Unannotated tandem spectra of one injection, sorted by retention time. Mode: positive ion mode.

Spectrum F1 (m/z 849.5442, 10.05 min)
202.891 14%
260.034 15%
287.063 14%
314.771 15%
432.694 14%
731.505 42%
732.504 26%
790.571 100%
791.574 33%
849.548 35%

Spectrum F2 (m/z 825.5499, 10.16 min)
184.066 7%
204.175 7%
269.221 12%
337.269 21%
337.298 8%
338.276 11%
521.324 13%
532.480 8%
545.303 21%
825.548 100%

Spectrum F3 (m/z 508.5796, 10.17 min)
123.075 8%
133.074 8%
168.108 10%
201.014 9%
207.976 9%
271.310 9%
284.331 8%
311.033 8%
318.790 9%
508.581 100%

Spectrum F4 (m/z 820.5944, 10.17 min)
95.068 17%
133.090 16%
135.106 20%
203.171 40%
288.233 23%
336.255 17%
337.268 100%
338.275 28%
361.275 36%
641.525 16%

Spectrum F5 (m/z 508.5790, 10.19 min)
123.070 6%
165.080 6%
196.858 6%
284.323 6%
295.698 6%
305.034 6%
328.743 7%
384.275 6%
414.389 6%
508.579 100%

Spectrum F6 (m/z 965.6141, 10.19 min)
159.993 17%
186.111 19%
267.160 17%
337.267 38%
338.267 28%
339.285 24%
731.498 23%
790.562 27%
791.573 19%
965.605 100%

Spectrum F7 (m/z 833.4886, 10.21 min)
184.062 11%
241.056 13%
262.720 12%
316.773 12%
430.693 12%
434.688 12%
461.819 12%
509.894 11%
775.533 100%
776.536 51%

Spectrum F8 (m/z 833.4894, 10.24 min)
203.176 13%
309.127 10%
329.147 11%
356.734 11%
462.750 15%
495.297 14%
704.413 10%
775.532 100%
776.540 40%
777.528 20%

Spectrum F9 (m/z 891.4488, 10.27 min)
171.067 14%
338.742 14%
545.898 14%
775.529 100%
776.354 14%
776.538 51%
776.672 16%
776.997 14%
777.541 35%
778.549 14%

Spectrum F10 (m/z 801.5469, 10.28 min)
138.897 5%
147.040 5%
337.269 16%
338.278 14%
430.949 5%
521.309 15%
522.308 11%
579.439 5%
623.266 5%
801.546 100%

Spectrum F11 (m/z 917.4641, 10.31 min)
177.084 16%
299.257 13%
731.512 15%
739.473 14%
775.521 14%
801.469 14%
801.547 100%
802.550 38%
802.625 15%
803.564 31%

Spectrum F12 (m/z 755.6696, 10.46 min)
254.819 36%
370.736 65%
374.727 43%
428.701 35%
430.690 61%
432.690 100%
434.692 51%
436.692 38%
486.658 57%
544.613 44%

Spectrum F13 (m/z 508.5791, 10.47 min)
201.917 3%
256.293 6%
282.311 3%
284.293 3%
284.328 3%
312.998 3%
395.015 3%
469.369 3%
505.338 3%
508.579 100%

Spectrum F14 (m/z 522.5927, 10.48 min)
105.087 13%
144.938 15%
148.049 18%
188.025 13%
273.139 13%
350.122 16%
359.197 14%
490.382 15%
520.576 37%
522.597 100%

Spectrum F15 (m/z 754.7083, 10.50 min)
372.729 21%
374.733 23%
430.690 52%
432.690 100%
434.690 50%
483.695 21%
486.651 28%
488.652 62%
492.656 21%
546.620 20%

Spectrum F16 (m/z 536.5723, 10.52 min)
147.003 29%
150.844 14%
229.220 17%
238.231 14%
255.120 15%
272.965 14%
281.281 14%
282.271 17%
419.191 16%
536.574 100%

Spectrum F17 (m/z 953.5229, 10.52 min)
588.218 44%
589.220 30%
615.205 38%
643.206 35%
644.197 32%
674.221 70%
675.226 100%
676.229 96%
677.227 51%
953.533 32%

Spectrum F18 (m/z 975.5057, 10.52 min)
486.656 20%
593.196 95%
594.203 37%
595.201 27%
609.202 25%
696.203 65%
697.207 100%
698.211 76%
699.198 32%
975.506 31%

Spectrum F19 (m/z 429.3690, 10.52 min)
83.035 24%
103.992 20%
123.065 21%
161.059 20%
164.073 51%
165.082 100%
166.085 20%
191.101 32%
203.098 21%
227.082 21%

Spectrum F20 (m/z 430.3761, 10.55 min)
82.930 27%
119.074 16%
164.072 36%
165.081 100%
190.084 18%
191.100 25%
193.117 17%
273.143 19%
411.183 18%
430.382 22%

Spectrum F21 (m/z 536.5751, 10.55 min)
95.073 17%
140.893 17%
151.138 17%
262.244 56%
281.300 16%
282.273 17%
284.286 29%
299.302 16%
518.486 17%
536.575 100%

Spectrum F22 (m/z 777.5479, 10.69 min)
256.817 14%
316.766 13%
372.739 13%
374.739 19%
434.688 19%
523.321 21%
550.611 17%
604.569 13%
715.489 14%
777.549 100%

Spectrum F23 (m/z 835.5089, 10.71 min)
101.059 6%
146.049 8%
173.144 6%
321.804 8%
463.086 7%
519.780 14%
751.543 9%
777.551 100%
778.555 55%
779.559 19%

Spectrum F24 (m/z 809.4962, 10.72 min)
103.062 13%
203.126 12%
203.180 11%
446.851 12%
450.257 11%
687.490 13%
715.619 11%
751.538 100%
752.538 35%
753.544 25%

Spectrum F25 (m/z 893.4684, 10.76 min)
256.826 9%
306.091 9%
461.734 9%
506.596 11%
546.651 11%
564.262 10%
708.473 10%
777.546 100%
778.558 74%
779.548 11%

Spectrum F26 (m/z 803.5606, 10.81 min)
227.112 12%
337.104 18%
337.275 13%
338.267 17%
417.113 13%
430.695 14%
521.300 13%
522.593 12%
614.965 12%
803.565 100%

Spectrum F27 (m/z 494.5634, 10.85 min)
119.960 10%
175.121 9%
232.082 9%
270.307 8%
309.124 10%
344.314 9%
367.210 10%
437.248 9%
491.986 9%
494.564 100%

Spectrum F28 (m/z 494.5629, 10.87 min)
107.991 8%
140.900 8%
148.078 7%
175.111 7%
203.111 8%
240.267 7%
260.803 8%
309.162 8%
492.215 8%
494.564 100%

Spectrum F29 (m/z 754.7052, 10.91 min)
256.814 38%
374.734 38%
430.695 100%
432.697 67%
434.684 43%
485.696 23%
486.657 25%
488.657 96%
546.611 26%
667.490 33%

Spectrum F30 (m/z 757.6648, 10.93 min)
254.821 38%
256.818 39%
258.814 59%
374.728 75%
428.692 43%
430.692 54%
432.690 100%
434.685 59%
488.652 80%
546.608 59%

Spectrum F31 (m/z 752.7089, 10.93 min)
372.733 33%
374.731 30%
376.731 30%
430.692 100%
432.689 61%
483.705 34%
486.659 38%
487.690 25%
488.653 65%
490.653 25%

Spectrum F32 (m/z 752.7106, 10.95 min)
233.020 26%
374.731 26%
428.698 32%
430.695 100%
432.692 45%
432.751 29%
434.686 55%
485.695 34%
486.661 61%
488.656 44%

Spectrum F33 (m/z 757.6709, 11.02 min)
372.732 31%
430.693 48%
432.696 51%
434.691 36%
485.702 26%
486.661 30%
488.654 100%
490.654 89%
546.610 51%
548.618 32%

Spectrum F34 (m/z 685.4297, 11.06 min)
103.036 11%
152.069 10%
190.963 10%
220.181 10%
256.820 12%
311.878 10%
429.099 10%
552.345 12%
554.328 10%
685.429 100%

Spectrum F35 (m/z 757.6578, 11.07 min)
254.814 47%
376.723 40%
430.692 50%
432.686 100%
434.684 52%
436.680 57%
488.654 66%
544.609 40%
546.607 91%
548.605 63%

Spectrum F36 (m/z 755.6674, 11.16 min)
254.818 17%
370.739 23%
372.740 21%
430.694 38%
432.691 52%
434.690 36%
486.660 34%
488.654 56%
490.651 100%
544.612 26%

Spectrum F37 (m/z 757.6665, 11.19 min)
254.821 24%
256.816 21%
432.692 43%
434.685 24%
486.660 24%
488.656 71%
490.652 100%
492.651 27%
546.616 31%
548.608 35%

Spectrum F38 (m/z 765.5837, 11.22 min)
184.067 100%
256.818 18%
372.738 34%
430.700 21%
488.654 33%
490.652 21%
492.651 17%
548.608 21%
550.604 22%
552.606 19%

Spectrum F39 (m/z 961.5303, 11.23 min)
81.037 16%
178.043 16%
520.920 17%
579.225 33%
580.222 29%
595.213 19%
682.225 100%
682.317 16%
683.226 34%
684.236 18%

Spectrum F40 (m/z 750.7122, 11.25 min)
370.735 32%
372.739 48%
374.732 59%
428.702 38%
429.742 26%
430.695 100%
432.691 77%
434.692 30%
485.699 33%
486.659 32%

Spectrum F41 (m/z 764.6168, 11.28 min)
184.065 100%
256.819 27%
372.735 34%
430.694 25%
432.691 25%
488.654 24%
546.609 22%
548.607 32%
550.607 39%
552.607 21%

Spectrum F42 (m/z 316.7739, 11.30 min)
80.933 100%
112.077 70%
132.826 76%
182.044 77%
220.109 69%
245.126 75%
254.140 67%
288.762 73%
315.105 68%
315.171 97%

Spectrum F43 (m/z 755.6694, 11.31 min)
198.858 28%
256.812 18%
370.733 22%
372.741 43%
374.735 20%
430.698 29%
432.692 57%
434.688 41%
488.654 79%
490.653 100%

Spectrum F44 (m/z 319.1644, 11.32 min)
125.070 13%
212.096 15%
213.107 26%
214.113 17%
221.113 16%
237.103 15%
262.128 16%
263.107 15%
303.152 15%
319.163 100%

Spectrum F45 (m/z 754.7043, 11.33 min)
256.814 38%
370.743 35%
372.733 48%
430.694 94%
432.691 100%
434.686 41%
486.656 40%
488.654 42%
490.654 61%
546.615 32%

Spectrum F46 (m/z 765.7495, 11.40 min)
184.106 100%
256.871 20%
258.870 14%
312.849 17%
430.790 18%
471.315 15%
490.758 18%
546.742 18%
550.729 17%
606.695 15%

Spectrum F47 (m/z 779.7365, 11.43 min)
198.894 13%
254.873 21%
256.868 15%
258.873 18%
313.347 15%
372.822 14%
374.814 16%
432.789 16%
492.762 13%
779.742 100%

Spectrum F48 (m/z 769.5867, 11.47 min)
184.066 100%
254.818 20%
256.815 14%
258.813 10%
313.273 11%
339.288 18%
374.734 19%
430.694 14%
432.690 13%
486.659 12%

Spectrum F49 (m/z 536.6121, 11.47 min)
120.091 15%
142.929 20%
239.126 13%
266.154 15%
282.274 44%
299.306 33%
307.206 13%
336.135 16%
518.519 13%
536.611 100%

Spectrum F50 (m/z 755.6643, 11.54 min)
256.816 33%
312.777 24%
314.769 32%
372.737 36%
430.689 33%
432.689 56%
434.685 47%
488.652 100%
497.306 33%
753.552 41%

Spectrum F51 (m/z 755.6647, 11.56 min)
236.145 32%
256.816 31%
316.772 36%
428.698 58%
430.697 67%
432.690 88%
434.688 100%
474.369 30%
486.652 77%
546.608 34%

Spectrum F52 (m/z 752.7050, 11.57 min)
258.812 24%
372.731 68%
428.692 66%
430.690 90%
432.688 100%
434.684 41%
483.697 33%
485.688 37%
486.651 33%
488.653 30%

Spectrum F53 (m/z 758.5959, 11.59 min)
256.815 27%
374.732 33%
432.695 41%
434.687 52%
488.656 59%
490.651 75%
494.651 36%
546.611 58%
548.611 52%
758.592 100%

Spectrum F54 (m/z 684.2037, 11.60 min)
221.077 43%
225.037 43%
239.090 53%
299.059 69%
355.065 100%
356.065 43%
359.025 98%
360.023 43%
429.090 90%
430.092 42%

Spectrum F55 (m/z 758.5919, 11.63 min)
254.819 18%
428.697 24%
430.690 19%
432.692 23%
474.373 38%
488.650 25%
490.651 47%
546.610 32%
548.608 28%
758.594 100%

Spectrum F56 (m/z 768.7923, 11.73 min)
184.114 100%
185.119 26%
256.882 19%
258.880 17%
370.831 18%
434.802 19%
552.745 23%
554.744 20%
606.731 18%
608.728 25%

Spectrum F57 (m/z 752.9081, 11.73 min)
254.888 30%
372.841 28%
374.830 25%
428.810 46%
430.809 79%
432.805 100%
483.817 30%
486.787 28%
488.784 69%
489.807 25%

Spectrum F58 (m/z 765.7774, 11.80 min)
184.114 100%
254.885 34%
258.886 20%
428.808 24%
432.808 22%
490.782 27%
492.777 28%
548.751 21%
550.749 34%
606.731 19%

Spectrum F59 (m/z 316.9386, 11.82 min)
91.010 85%
117.891 79%
138.972 100%
139.150 73%
198.958 94%
201.206 87%
213.229 75%
256.249 79%
257.262 82%
315.332 75%

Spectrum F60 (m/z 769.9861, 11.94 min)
184.162 100%
256.948 20%
374.927 21%
376.925 19%
428.917 25%
432.920 21%
488.904 23%
490.906 23%
550.892 22%
608.887 21%

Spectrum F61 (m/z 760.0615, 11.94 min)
254.952 45%
372.929 38%
374.928 40%
430.917 57%
488.904 77%
490.908 71%
492.904 100%
494.899 76%
546.894 53%
548.898 64%

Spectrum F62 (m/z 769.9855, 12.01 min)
184.162 100%
254.950 23%
370.933 36%
372.930 21%
374.927 45%
430.921 23%
432.917 31%
548.894 22%
606.887 21%
608.888 28%

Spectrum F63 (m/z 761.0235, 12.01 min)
434.917 41%
488.902 43%
490.908 65%
492.905 72%
494.905 41%
545.931 48%
546.895 100%
548.896 95%
550.893 52%
604.884 51%

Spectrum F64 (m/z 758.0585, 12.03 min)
254.952 25%
256.953 42%
370.934 29%
432.917 34%
434.921 45%
488.909 100%
490.910 87%
492.905 44%
546.897 45%
548.897 31%

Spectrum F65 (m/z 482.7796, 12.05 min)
80.976 10%
119.142 7%
194.144 8%
209.190 8%
218.221 7%
337.276 11%
426.434 8%
464.749 19%
465.762 9%
482.779 100%

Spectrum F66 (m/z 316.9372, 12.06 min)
80.975 100%
107.107 49%
133.124 40%
185.198 54%
213.214 42%
216.234 45%
256.249 44%
272.312 43%
273.291 40%
315.331 61%

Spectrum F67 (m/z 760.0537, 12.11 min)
196.960 32%
256.947 52%
258.955 41%
430.915 41%
432.915 43%
488.907 62%
490.907 100%
546.900 77%
548.895 69%
550.891 34%

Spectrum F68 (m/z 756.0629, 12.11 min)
254.948 29%
256.951 30%
372.928 36%
428.921 39%
430.917 28%
432.915 86%
434.913 35%
488.909 100%
490.904 71%
546.887 29%

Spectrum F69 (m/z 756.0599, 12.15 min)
256.951 25%
372.930 44%
430.921 72%
432.914 39%
434.911 49%
486.904 42%
488.908 100%
489.945 29%
490.905 79%
492.904 36%

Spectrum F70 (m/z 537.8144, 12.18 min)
148.078 69%
151.158 74%
166.001 69%
179.023 59%
200.961 60%
211.200 66%
275.076 68%
311.261 68%
345.347 73%
492.801 100%

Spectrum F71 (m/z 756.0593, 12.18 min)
254.950 42%
256.952 42%
314.948 33%
430.919 33%
432.916 58%
434.918 51%
486.908 38%
488.909 51%
490.906 100%
492.902 36%

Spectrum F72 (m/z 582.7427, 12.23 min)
208.938 18%
223.070 13%
258.878 12%
262.142 14%
267.181 13%
282.349 100%
283.350 25%
324.356 14%
538.725 13%
579.645 34%

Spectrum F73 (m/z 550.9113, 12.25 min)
91.008 8%
147.085 8%
151.077 8%
163.082 8%
196.955 10%
219.030 7%
223.209 8%
233.138 9%
393.349 10%
550.913 100%

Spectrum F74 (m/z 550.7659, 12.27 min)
89.068 10%
196.912 18%
198.904 11%
200.902 14%
221.197 12%
254.887 23%
256.883 13%
317.282 11%
344.234 14%
550.771 100%

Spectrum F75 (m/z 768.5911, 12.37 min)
184.065 100%
372.740 28%
430.693 29%
432.693 56%
434.689 20%
486.662 19%
546.617 43%
548.610 22%
550.601 19%
552.600 35%

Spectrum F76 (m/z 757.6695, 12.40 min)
256.818 50%
258.813 62%
376.740 32%
430.698 45%
432.690 49%
434.689 32%
436.685 47%
490.656 100%
544.640 37%
546.617 68%

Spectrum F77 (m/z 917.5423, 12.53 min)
370.735 23%
517.107 21%
551.223 32%
639.247 100%
640.245 72%
641.238 22%
664.536 26%
790.572 24%
899.605 23%
917.541 22%

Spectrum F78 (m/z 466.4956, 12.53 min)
87.966 13%
102.079 15%
130.116 14%
208.883 13%
220.986 15%
228.229 12%
270.267 14%
309.072 12%
384.202 11%
466.495 100%

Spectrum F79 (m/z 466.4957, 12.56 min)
97.085 11%
123.035 12%
196.853 11%
210.138 11%
214.211 14%
242.238 23%
256.252 14%
271.283 11%
300.314 10%
466.496 100%

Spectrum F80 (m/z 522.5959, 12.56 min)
82.932 14%
86.118 9%
98.904 9%
233.018 11%
256.819 8%
259.089 9%
344.219 9%
405.151 9%
407.202 9%
522.593 100%

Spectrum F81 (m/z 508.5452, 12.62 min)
140.889 7%
176.057 6%
182.082 6%
256.262 7%
258.258 6%
286.316 8%
426.198 7%
435.307 7%
467.223 7%
508.545 100%

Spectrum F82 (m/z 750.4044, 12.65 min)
372.744 27%
425.734 24%
428.694 29%
430.692 60%
432.696 62%
488.653 36%
709.380 100%
710.378 74%
711.382 57%
712.379 32%

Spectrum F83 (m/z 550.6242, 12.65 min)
147.004 13%
187.982 14%
216.955 13%
233.104 14%
256.820 16%
257.131 14%
345.233 13%
471.018 13%
508.549 22%
550.627 100%

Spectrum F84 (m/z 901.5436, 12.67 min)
196.863 14%
322.173 16%
403.196 14%
545.222 16%
605.238 100%
606.244 37%
607.238 14%
622.233 23%
623.246 44%
901.551 20%

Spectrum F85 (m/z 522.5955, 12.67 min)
80.931 16%
147.004 44%
158.901 15%
196.857 19%
198.855 20%
256.813 23%
258.815 22%
270.309 40%
355.151 16%
522.595 100%

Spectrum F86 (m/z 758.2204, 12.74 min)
254.819 32%
281.051 29%
299.055 100%
359.022 28%
429.083 30%
430.690 36%
432.687 36%
487.694 41%
488.653 33%
546.610 38%

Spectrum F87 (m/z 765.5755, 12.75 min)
184.065 100%
196.853 20%
256.814 20%
372.734 23%
432.686 32%
434.690 28%
488.652 28%
548.608 25%
550.603 29%
552.602 21%

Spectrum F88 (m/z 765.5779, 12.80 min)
184.066 100%
256.816 29%
258.813 46%
430.696 27%
432.695 29%
490.651 29%
548.611 28%
552.602 28%
606.555 31%
608.562 27%

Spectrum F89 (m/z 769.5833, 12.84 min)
184.068 100%
374.730 20%
428.690 19%
544.614 38%
550.610 19%
604.573 21%
606.569 41%
608.566 37%
610.564 23%
664.521 42%

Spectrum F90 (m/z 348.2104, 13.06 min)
91.043 16%
121.064 16%
124.080 16%
165.105 19%
189.104 44%
206.133 100%
207.128 24%
230.135 30%
231.115 33%
248.144 40%

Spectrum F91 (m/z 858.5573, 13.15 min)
86.083 20%
129.086 18%
216.915 80%
226.944 28%
352.893 20%
694.637 17%
731.491 60%
790.570 100%
791.570 50%
792.574 30%

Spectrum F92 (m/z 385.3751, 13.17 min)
83.072 9%
111.102 12%
125.072 9%
137.087 13%
167.082 10%
226.120 13%
257.001 9%
324.322 100%
325.325 28%
326.326 10%

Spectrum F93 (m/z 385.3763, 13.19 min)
97.087 13%
109.095 9%
154.065 9%
197.121 11%
221.915 14%
253.254 14%
286.133 9%
324.321 100%
325.321 11%
356.149 9%

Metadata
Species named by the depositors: Porites
MS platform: maXis
Method: maXis QTOF
Title: Coral Interface Metabolomics
Keywords: Coral
